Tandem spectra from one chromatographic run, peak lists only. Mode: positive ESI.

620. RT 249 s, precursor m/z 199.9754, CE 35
**small, up to 8%** 74.072	100.123	155.016	176.908	179.110	181.044	182.088	182.977	185.921
**medium, 8 to 33%** 158.066	159.999
**large, over 33%** 159.016

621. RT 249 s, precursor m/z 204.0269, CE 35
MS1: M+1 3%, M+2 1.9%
**small, up to 8%** 158.057	176.087	186.083	186.991
**medium, 8 to 33%** 181.047
**large, over 33%** 163.000

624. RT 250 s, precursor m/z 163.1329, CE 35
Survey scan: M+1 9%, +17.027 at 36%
**small, up to 8%** 117.028	121.076	122.063	137.108	142.158	146.943	153.045
**medium, 8 to 33%** 101.006	119.044	135.094	145.135
**large, over 33%** 107.089

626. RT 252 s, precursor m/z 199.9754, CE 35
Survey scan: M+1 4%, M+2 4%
**small, up to 8%** 100.132	155.057	176.983	181.190	183.080
**medium, 8 to 33%** 158.033	160.035
**large, over 33%** 159.035

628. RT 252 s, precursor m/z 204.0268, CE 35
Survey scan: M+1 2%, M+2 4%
**small, up to 8%** 158.023	160.107	176.211	186.163	187.209
**medium, 8 to 33%** 180.996
**large, over 33%** 163.038

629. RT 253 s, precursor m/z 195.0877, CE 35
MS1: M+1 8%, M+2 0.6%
**small, up to 8%** 89.111	111.140	134.107	151.153	152.156	160.028	164.036	168.090	173.049	179.147	180.095
**medium, 8 to 33%** 138.113	178.080
**large, over 33%** 139.177	155.050

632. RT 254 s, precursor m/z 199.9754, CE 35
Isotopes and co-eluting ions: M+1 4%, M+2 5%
**small, up to 8%** 100.130	153.077	154.966	163.016	176.964	178.037	179.044	181.066	182.070	182.982	184.084	185.938
**medium, 8 to 33%** 158.178	160.004
**large, over 33%** 158.979

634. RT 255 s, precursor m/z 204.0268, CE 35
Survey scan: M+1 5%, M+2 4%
**small, up to 8%** 158.009	159.979	176.159	186.004	187.073
**medium, 8 to 33%** 180.928
**large, over 33%** 163.043

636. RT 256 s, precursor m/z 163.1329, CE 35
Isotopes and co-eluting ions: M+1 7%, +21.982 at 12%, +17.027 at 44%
**small, up to 8%** 55.083	117.018	121.084	137.054	142.083	152.971	153.885
**medium, 8 to 33%** 101.073	119.013	145.174	147.055
**large, over 33%** 107.068	135.096

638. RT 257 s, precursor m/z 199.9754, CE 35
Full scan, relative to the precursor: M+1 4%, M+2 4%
**small, up to 8%** 100.124	153.068	155.094	176.888	180.936	182.148	183.042
**medium, 8 to 33%** 158.143	159.959
**large, over 33%** 158.999

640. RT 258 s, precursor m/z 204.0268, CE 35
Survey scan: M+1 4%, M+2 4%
**small, up to 8%** 157.998	160.104	176.195	185.915	187.054
**medium, 8 to 33%** 180.941
**large, over 33%** 163.025

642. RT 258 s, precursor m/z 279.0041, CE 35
**small, up to 8%** 179.039	182.936	189.180	191.133	208.984	222.882	233.153	239.154	242.877	251.133	253.064	263.298	264.119
**medium, 8 to 33%** 149.141	167.145	193.123	201.075	207.020	220.965	235.003	261.011
**large, over 33%** 205.078	238.046

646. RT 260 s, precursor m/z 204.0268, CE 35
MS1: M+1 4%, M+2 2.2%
**small, up to 8%** 158.003	160.122	185.966	187.060
**medium, 8 to 33%** 180.951
**large, over 33%** 163.046

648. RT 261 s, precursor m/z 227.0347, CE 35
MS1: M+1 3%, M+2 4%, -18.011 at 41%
**small, up to 8%** 81.115	105.115	111.094	121.025	147.025	166.961	170.088	171.196	172.949	181.027	182.977	185.035	188.925	195.187	196.932	198.853	206.252	210.087	211.972	215.197	217.768
**medium, 8 to 33%** 155.119	186.074	211.109
**large, over 33%** 209.053

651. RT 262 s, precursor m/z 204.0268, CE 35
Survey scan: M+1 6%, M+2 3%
**small, up to 8%** 158.065	185.999	187.053
**medium, 8 to 33%** 181.006
**large, over 33%** 163.028

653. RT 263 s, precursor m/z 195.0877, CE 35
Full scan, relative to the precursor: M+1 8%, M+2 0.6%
**small, up to 8%** 88.993	114.065	134.072	150.160	152.140	172.980	179.120	181.115
**medium, 8 to 33%** 178.060
**large, over 33%** 138.166	139.087	155.040

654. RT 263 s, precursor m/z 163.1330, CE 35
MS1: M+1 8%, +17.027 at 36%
**small, up to 8%** 117.105	119.093	121.107	121.883	133.155	137.160	147.158	153.049
**medium, 8 to 33%** 89.002	135.018	145.051
**large, over 33%** 107.112

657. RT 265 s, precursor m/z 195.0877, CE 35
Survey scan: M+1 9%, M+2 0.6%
**small, up to 8%** 90.122	110.111	151.165	152.054	160.000	164.201	168.198	173.023	179.018	179.990
**medium, 8 to 33%** 178.065
**large, over 33%** 138.181	139.122	154.962

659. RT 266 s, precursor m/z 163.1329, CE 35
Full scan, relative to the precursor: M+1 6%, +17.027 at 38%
**small, up to 8%** 101.134	105.104	117.002	132.100	147.075	153.063	153.923
**medium, 8 to 33%** 89.035	118.979	135.032	145.056
**large, over 33%** 107.104

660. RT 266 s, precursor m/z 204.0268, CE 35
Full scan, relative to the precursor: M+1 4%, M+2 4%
**small, up to 8%** 130.174	158.136	159.906	176.117	183.065	185.894	187.050
**medium, 8 to 33%** 181.050
**large, over 33%** 162.964

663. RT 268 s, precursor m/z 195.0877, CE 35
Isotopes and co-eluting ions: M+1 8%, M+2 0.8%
**small, up to 8%** 110.142	111.069	114.096	150.162	151.942	166.034	168.197	172.922	183.943
**medium, 8 to 33%** 138.152	178.170
**large, over 33%** 139.103	154.939

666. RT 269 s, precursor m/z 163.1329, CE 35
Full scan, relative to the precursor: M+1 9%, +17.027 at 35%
**small, up to 8%** 95.035	105.095	116.971	121.135	133.061	137.085	153.109
**medium, 8 to 33%** 89.105	101.135	118.953	145.065	146.982
**large, over 33%** 107.138	135.051

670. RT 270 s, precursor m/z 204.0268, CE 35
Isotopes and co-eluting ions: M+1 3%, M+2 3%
**small, up to 8%** 160.204	176.176	187.165	191.929
**medium, 8 to 33%** 181.033
**large, over 33%** 163.050

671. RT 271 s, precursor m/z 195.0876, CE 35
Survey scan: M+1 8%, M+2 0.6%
**small, up to 8%** 89.055	134.163	151.165	152.055	172.978	181.132	184.026	187.085
**medium, 8 to 33%** 138.138	178.069
**large, over 33%** 139.072	154.947

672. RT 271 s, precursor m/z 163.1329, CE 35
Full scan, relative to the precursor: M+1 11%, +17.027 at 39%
**small, up to 8%** 104.982	117.060	133.083	141.972	143.136	151.082	153.013
**medium, 8 to 33%** 101.091	119.085	135.037	145.178	147.102
**large, over 33%** 89.114	107.038

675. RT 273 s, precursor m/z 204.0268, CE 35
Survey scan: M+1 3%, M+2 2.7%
**small, up to 8%** 158.002	160.092	176.169	186.158	187.041
**medium, 8 to 33%** 180.933
**large, over 33%** 163.038

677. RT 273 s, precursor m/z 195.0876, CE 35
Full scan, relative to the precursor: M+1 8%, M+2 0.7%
**small, up to 8%** 89.033	110.966	152.053	168.160	172.821	179.211
**medium, 8 to 33%** 178.012
**large, over 33%** 138.147	155.029

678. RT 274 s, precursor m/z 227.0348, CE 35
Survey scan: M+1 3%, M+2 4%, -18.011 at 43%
**small, up to 8%** 93.084	121.063	139.106	144.170	146.952	153.067	166.989	170.052	171.067	181.163	182.081	183.122	184.158	185.106	192.077	195.195	204.087	210.050	211.104	211.933	213.007	217.861	223.150
**medium, 8 to 33%** 154.992	169.215	186.012	191.173
**large, over 33%** 208.974

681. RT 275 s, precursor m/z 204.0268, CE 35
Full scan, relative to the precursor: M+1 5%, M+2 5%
**small, up to 8%** 158.061	186.087	187.107
**medium, 8 to 33%** 180.936
**large, over 33%** 163.045

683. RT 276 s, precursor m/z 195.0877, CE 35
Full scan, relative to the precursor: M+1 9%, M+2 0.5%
**small, up to 8%** 150.040	152.097	160.004	164.076	168.213	169.971	172.854	179.072	184.969
**medium, 8 to 33%** 138.098	178.068
**large, over 33%** 139.086	154.911

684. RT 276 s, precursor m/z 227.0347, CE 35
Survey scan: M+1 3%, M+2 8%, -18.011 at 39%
**small, up to 8%** 80.987	83.016	109.114	135.086	138.993	153.104	157.206	166.115	171.164	177.028	189.968	191.087	195.073	196.033	199.141	210.054	211.124	212.170	215.090	219.831	223.103
**medium, 8 to 33%** 154.960	169.110	181.214	182.863	186.079	203.996
**large, over 33%** 209.048

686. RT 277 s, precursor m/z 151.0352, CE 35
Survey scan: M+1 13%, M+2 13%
**small, up to 8%** 127.895	133.062
**medium, 8 to 33%** 111.029
**large, over 33%** 110.025

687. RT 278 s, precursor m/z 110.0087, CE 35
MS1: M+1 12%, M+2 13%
**medium, 8 to 33%** 69.006
**large, over 33%** 66.002	82.034

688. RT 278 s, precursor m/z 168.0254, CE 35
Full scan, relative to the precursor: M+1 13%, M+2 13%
**small, up to 8%** 150.013
**medium, 8 to 33%** 144.935
**large, over 33%** 126.991

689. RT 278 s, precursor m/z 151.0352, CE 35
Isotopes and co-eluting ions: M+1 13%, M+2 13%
**small, up to 8%** 109.060	129.904	135.168
**large, over 33%** 112.040

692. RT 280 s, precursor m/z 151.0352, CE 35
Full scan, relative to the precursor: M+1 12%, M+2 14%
**small, up to 8%** 105.994	107.985	127.921	129.088	139.134
**medium, 8 to 33%** 110.995
**large, over 33%** 109.990

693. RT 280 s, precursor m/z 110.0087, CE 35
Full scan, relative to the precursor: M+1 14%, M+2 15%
**medium, 8 to 33%** 68.949
**large, over 33%** 66.001	82.045

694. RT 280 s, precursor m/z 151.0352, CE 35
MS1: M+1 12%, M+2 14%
**small, up to 8%** 108.940	129.909	132.161	135.029	141.105
**large, over 33%** 112.014

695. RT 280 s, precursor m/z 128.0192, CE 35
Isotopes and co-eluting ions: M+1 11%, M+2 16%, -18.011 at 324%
**small, up to 8%** 84.055	100.113
**large, over 33%** 110.014

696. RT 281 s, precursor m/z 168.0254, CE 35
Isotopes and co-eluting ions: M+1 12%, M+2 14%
**small, up to 8%** 124.024	149.931
**medium, 8 to 33%** 144.935
**large, over 33%** 127.014

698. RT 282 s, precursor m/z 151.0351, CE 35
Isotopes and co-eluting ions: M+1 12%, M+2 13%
**small, up to 8%** 106.081	108.043	127.952	139.133
**medium, 8 to 33%** 111.014
**large, over 33%** 109.983

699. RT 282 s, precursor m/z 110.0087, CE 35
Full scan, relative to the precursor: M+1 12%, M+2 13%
**small, up to 8%** 101.033
**medium, 8 to 33%** 69.003
**large, over 33%** 65.990	81.978

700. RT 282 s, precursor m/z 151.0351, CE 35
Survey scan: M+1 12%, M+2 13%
**small, up to 8%** 109.015	129.870	141.062
**large, over 33%** 112.038

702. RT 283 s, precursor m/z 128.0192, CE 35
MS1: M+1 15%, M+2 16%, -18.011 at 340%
**small, up to 8%** 84.053	100.129
**large, over 33%** 110.002

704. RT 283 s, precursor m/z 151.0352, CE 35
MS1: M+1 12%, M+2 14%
**small, up to 8%** 106.005	107.993	127.946
**medium, 8 to 33%** 110.978
**large, over 33%** 110.055

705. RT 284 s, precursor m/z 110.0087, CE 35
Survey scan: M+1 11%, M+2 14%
**small, up to 8%** 87.868
**medium, 8 to 33%** 68.987
**large, over 33%** 66.001	82.098

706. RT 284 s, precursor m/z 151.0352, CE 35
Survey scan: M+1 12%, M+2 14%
**small, up to 8%** 108.999	110.140	129.845	132.115	135.171	141.046
**large, over 33%** 112.050

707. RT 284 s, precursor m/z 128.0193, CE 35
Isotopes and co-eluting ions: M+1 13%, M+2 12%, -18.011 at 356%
**small, up to 8%** 84.040	100.010
**large, over 33%** 110.016

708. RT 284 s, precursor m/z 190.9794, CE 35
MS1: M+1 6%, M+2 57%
**large, over 33%** 150.073

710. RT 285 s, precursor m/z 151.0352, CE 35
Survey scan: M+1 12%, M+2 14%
**small, up to 8%** 106.010	108.006	127.976	129.165
**medium, 8 to 33%** 111.083
**large, over 33%** 110.017

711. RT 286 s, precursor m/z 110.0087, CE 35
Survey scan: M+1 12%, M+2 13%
**small, up to 8%** 69.061
**medium, 8 to 33%** 82.090
**large, over 33%** 66.088	89.576	98.461

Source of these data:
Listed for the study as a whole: Physcomitrium patens, blank sample
MS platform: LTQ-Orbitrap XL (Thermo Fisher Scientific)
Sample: tissue: gametophore; organism: Physcomitrium patens; treatment: 34S treatment; strain: Gransden
Project: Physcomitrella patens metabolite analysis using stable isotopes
